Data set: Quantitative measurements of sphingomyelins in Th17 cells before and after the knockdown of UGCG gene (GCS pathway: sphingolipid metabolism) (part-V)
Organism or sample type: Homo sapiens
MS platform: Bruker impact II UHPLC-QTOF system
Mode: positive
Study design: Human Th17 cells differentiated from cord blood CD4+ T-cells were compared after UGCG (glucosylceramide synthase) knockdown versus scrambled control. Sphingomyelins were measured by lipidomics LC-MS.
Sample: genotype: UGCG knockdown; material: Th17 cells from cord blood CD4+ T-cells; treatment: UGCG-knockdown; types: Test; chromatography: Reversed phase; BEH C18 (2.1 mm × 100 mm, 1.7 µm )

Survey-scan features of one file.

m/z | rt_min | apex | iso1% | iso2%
696.646 | 6.61 | 4.8e3 | 56 | 12
610.537 | 6.61 | 4.0e3 | 43 | -
746.503 | 6.61 | 3.2e3 | 43 | -
313.271 | 6.61 | 2.8e3 | - | -
561.521 | 6.61 | 1.9e3 | - | -
764.460 | 6.61 | 1.4e3 | - | -
655.562 | 6.61 | 1.1e3 | - | -
620.433 | 6.61 | 1.0e3 | - | -
462.295 | 6.61 | 1.0e3 | - | -
708.488 | 6.61 | 9.1e2 | - | -
766.459 | 6.61 | 8.8e2 | - | -
754.535 | 6.62 | 1.1e3 | - | -
855.624 | 6.62 | 1.0e3 | 92 | -
302.285 | 6.62 | 9.2e2 | - | -
774.560 | 6.62 | 7.8e2 | - | -
695.482 | 6.63 | 9.2e2 | - | -
836.607 | 6.64 | 2.5e3 | 60 | -
673.474 | 6.64 | 1.5e3 | 54 | -
698.505 | 6.64 | 1.4e3 | 65 | -
876.548 | 6.64 | 1.2e3 | - | -
966.308 | 6.65 | 2.6e3 | 88 | 82
706.506 | 6.65 | 1.0e3 | 65 | -
834.112 | 6.65 | 9.7e2 | - | -
363.074 | 6.65 | 9.0e2 | - | -
769.537 | 6.65 | 8.9e2 | - | -
790.472 | 6.65 | 8.8e2 | - | -
750.536 | 6.65 | 2.6e3 | 54 | -
792.548 | 6.65 | 2.3e3 | 69 | -
674.553 | 6.65 | 8.5e2 | - | -
652.547 | 6.65 | 8.4e2 | - | -
629.545 | 6.65 | 7.7e2 | - | -
610.422 | 6.66 | 2.3e3 | 46 | 46
711.527 | 6.66 | 1.4e3 | 40 | -
662.568 | 6.66 | 9.2e2 | - | -
840.642 | 6.67 | 5.4e3 | 61 | 19
786.303 | 6.67 | 5.1e3 | 64 | 49
798.633 | 6.67 | 2.3e3 | 50 | -
659.481 | 6.67 | 1.2e3 | - | -
651.447 | 6.67 | 1.0e3 | - | -
524.537 | 6.67 | 9.0e2 | - | -
425.362 | 6.67 | 7.9e2 | - | -
492.438 | 6.67 | 7.6e2 | - | -
705.558 | 6.68 | 5.7e3 | 29 | -
590.547 | 6.68 | 3.3e3 | 42 | -
574.537 | 6.68 | 2.7e3 | 39 | 57
603.379 | 6.68 | 1.6e3 | - | -
600.551 | 6.68 | 1.4e3 | - | -
822.596 | 6.68 | 1.4e3 | 51 | -
895.559 | 6.68 | 1.1e3 | - | -
727.538 | 6.68 | 9.0e2 | - | -
599.510 | 6.68 | 8.3e2 | - | -
605.379 | 6.68 | 8.2e2 | - | -
684.571 | 6.68 | 8.2e2 | - | -
878.580 | 6.69 | 4.3e3 | 50 | 19
666.502 | 6.69 | 1.9e3 | - | -
558.485 | 6.69 | 1.6e3 | 52 | -
918.519 | 6.69 | 1.1e3 | - | -
895.532 | 6.69 | 7.5e2 | - | -
946.566 | 6.70 | 3.5e3 | 51 | -
671.460 | 6.70 | 3.4e3 | 58 | -
655.490 | 6.70 | 2.7e3 | 54 | -
962.539 | 6.70 | 1.8e3 | 47 | -
894.552 | 6.70 | 1.2e3 | - | -
840.567 | 6.70 | 1.2e3 | - | -
665.491 | 6.70 | 1.1e3 | - | -
789.467 | 6.70 | 1.0e3 | - | -
909.545 | 6.70 | 9.8e2 | - | -
866.657 | 6.70 | 1.6e3 | 71 | -
473.395 | 6.70 | 1.2e3 | - | -
545.453 | 6.70 | 1.2e3 | - | -
908.706 | 6.70 | 1.2e3 | 77 | -
748.539 | 6.70 | 9.2e2 | - | -
734.643 | 6.70 | 9.0e2 | - | -
804.603 | 6.70 | 7.8e2 | - | -
852.565 | 6.71 | 3.5e3 | 47 | 28
824.518 | 6.71 | 3.1e3 | 60 | 58
920.551 | 6.71 | 2.3e3 | 56 | -
936.524 | 6.71 | 1.2e3 | 57 | -
700.518 | 6.71 | 1.0e3 | - | -
537.484 | 6.71 | 1.0e3 | - | -
868.542 | 6.71 | 9.4e2 | - | -
639.471 | 6.72 | 2.8e3 | 45 | -
776.553 | 6.72 | 2.0e3 | 56 | 37
335.043 | 6.72 | 1.2e3 | - | -
211.084 | 6.72 | 1.1e3 | - | -
368.217 | 6.72 | 1.1e3 | - | -
289.254 | 6.72 | 1.0e3 | - | -
419.312 | 6.72 | 8.9e2 | - | -
739.522 | 6.72 | 8.2e2 | - | -
798.534 | 6.72 | 7.8e2 | - | -
833.644 | 6.73 | 3.5e3 | 53 | -
955.727 | 6.73 | 2.5e3 | 51 | -
623.497 | 6.73 | 1.6e3 | 55 | -
273.006 | 6.73 | 1.1e3 | - | -
565.350 | 6.73 | 7.9e2 | - | -
939.755 | 6.74 | 1.5e3 | 78 | -
849.619 | 6.74 | 1.1e3 | - | -
807.629 | 6.74 | 1.0e3 | - | -
881.753 | 6.74 | 1.0e3 | - | -
929.713 | 6.74 | 8.8e2 | 79 | -
752.633 | 6.74 | 8.4e2 | - | -
698.588 | 6.74 | 7.6e2 | - | -
520.329 | 6.74 | 7.4e2 | - | -
705.504 | 6.75 | 1.8e3 | 71 | -
873.586 | 6.75 | 7.8e2 | - | -
615.452 | 6.75 | 7.8e2 | - | -
837.679 | 6.76 | 1.8e3 | 59 | -
488.354 | 6.76 | 8.2e2 | - | -
680.475 | 6.76 | 7.4e2 | - | -
633.577 | 6.76 | 2.7e3 | 45 | -
567.411 | 6.76 | 1.5e3 | 57 | -
548.535 | 6.77 | 2.0e3 | 44 | -
799.243 | 6.77 | 1.8e3 | 59 | 61
588.529 | 6.77 | 1.2e3 | - | -
566.547 | 6.77 | 1.0e3 | - | -
659.592 | 6.77 | 9.5e2 | - | -
786.247 | 6.77 | 8.9e2 | 73 | -
935.675 | 6.77 | 8.1e2 | - | -
704.574 | 6.78 | 4.7e3 | - | -
529.458 | 6.78 | 2.6e3 | 51 | -
619.466 | 6.78 | 9.8e2 | - | -
425.362 | 6.78 | 9.1e2 | - | -
635.456 | 6.79 | 1.5e3 | 42 | -
604.501 | 6.79 | 1.3e3 | - | -
756.546 | 6.79 | 1.1e3 | - | -
284.292 | 6.79 | 1.1e3 | - | -
744.272 | 6.79 | 1.0e3 | 60 | -
771.557 | 6.79 | 9.7e2 | - | -
803.562 | 6.79 | 9.4e2 | - | -
817.671 | 6.79 | 7.6e2 | - | -
760.458 | 6.79 | 7.5e2 | - | -
717.557 | 6.80 | 1.5e3 | 49 | -
858.515 | 6.80 | 1.4e3 | 51 | -
742.276 | 6.80 | 1.3e3 | - | -
743.277 | 6.80 | 1.1e3 | - | -
577.475 | 6.80 | 1.0e3 | - | -
798.630 | 6.80 | 7.6e2 | - | -
609.588 | 6.81 | 5.6e3 | 53 | 11
631.570 | 6.81 | 5.5e3 | 49 | -
647.545 | 6.81 | 4.4e3 | 46 | 17
784.520 | 6.81 | 4.2e3 | 46 | 25
808.485 | 6.81 | 2.7e3 | 54 | 59
806.501 | 6.81 | 1.8e3 | 55 | -
714.582 | 6.81 | 1.8e3 | 46 | -
867.497 | 6.81 | 1.6e3 | 59 | 61
412.263 | 6.81 | 1.0e3 | - | -
926.501 | 6.81 | 9.7e2 | - | -
308.050 | 6.81 | 9.3e2 | - | -
589.455 | 6.81 | 8.9e2 | - | -
667.640 | 6.81 | 8.0e2 | - | -
471.204 | 6.81 | 7.7e2 | - | -
781.611 | 6.81 | 2.2e3 | - | -
605.429 | 6.81 | 1.9e3 | 55 | -
846.442 | 6.81 | 1.9e3 | 43 | 67
716.551 | 6.81 | 1.5e3 | - | -
828.645 | 6.81 | 1.0e3 | - | -
830.469 | 6.81 | 9.4e2 | - | -
875.465 | 6.81 | 8.1e2 | 84 | -
757.589 | 6.81 | 7.9e2 | - | -
363.073 | 6.81 | 7.8e2 | - | -
819.185 | 6.81 | 7.4e2 | - | -
776.611 | 6.82 | 4.9e3 | 55 | 19
742.531 | 6.82 | 3.1e3 | 47 | -
690.618 | 6.82 | 1.3e3 | - | -
371.314 | 6.82 | 1.1e3 | - | -
579.531 | 6.82 | 1.1e3 | - | -
889.480 | 6.82 | 8.8e2 | - | -
818.184 | 6.82 | 8.6e2 | - | -
615.482 | 6.82 | 8.2e2 | - | -
683.456 | 6.82 | 8.1e2 | - | -
775.581 | 6.82 | 7.6e2 | - | -
557.441 | 6.82 | 7.5e2 | - | -
821.597 | 6.83 | 9.9e2 | - | -
764.519 | 6.83 | 8.6e2 | - | -
891.652 | 6.83 | 8.4e2 | 95 | -
695.497 | 6.83 | 8.3e2 | - | -
824.609 | 6.83 | 7.4e2 | - | -
310.233 | 6.84 | 2.1e3 | - | -
733.535 | 6.84 | 1.8e3 | - | -
362.923 | 6.84 | 7.4e2 | - | -
683.497 | 6.85 | 5.7e3 | 47 | 19
593.430 | 6.85 | 4.4e3 | 50 | -
662.567 | 6.85 | 3.5e3 | 42 | -
667.521 | 6.85 | 3.0e3 | 47 | -
794.562 | 6.85 | 1.6e3 | 55 | -
745.635 | 6.85 | 1.2e3 | - | -
690.538 | 6.85 | 1.2e3 | - | -
707.464 | 6.85 | 1.1e3 | 61 | -
494.453 | 6.85 | 1.0e3 | - | -
513.484 | 6.85 | 9.7e2 | - | -
679.521 | 6.85 | 9.3e2 | - | -
551.440 | 6.85 | 8.0e2 | - | -
802.627 | 6.86 | 2.4e3 | 60 | -
414.267 | 6.86 | 1.4e3 | - | -
530.511 | 6.86 | 1.4e3 | - | -
406.242 | 6.86 | 9.2e2 | - | -
577.455 | 6.87 | 2.2e3 | 35 | -
728.597 | 6.87 | 9.9e2 | 53 | -
738.618 | 6.87 | 7.9e2 | - | -
581.244 | 6.88 | 5.8e3 | 35 | 89
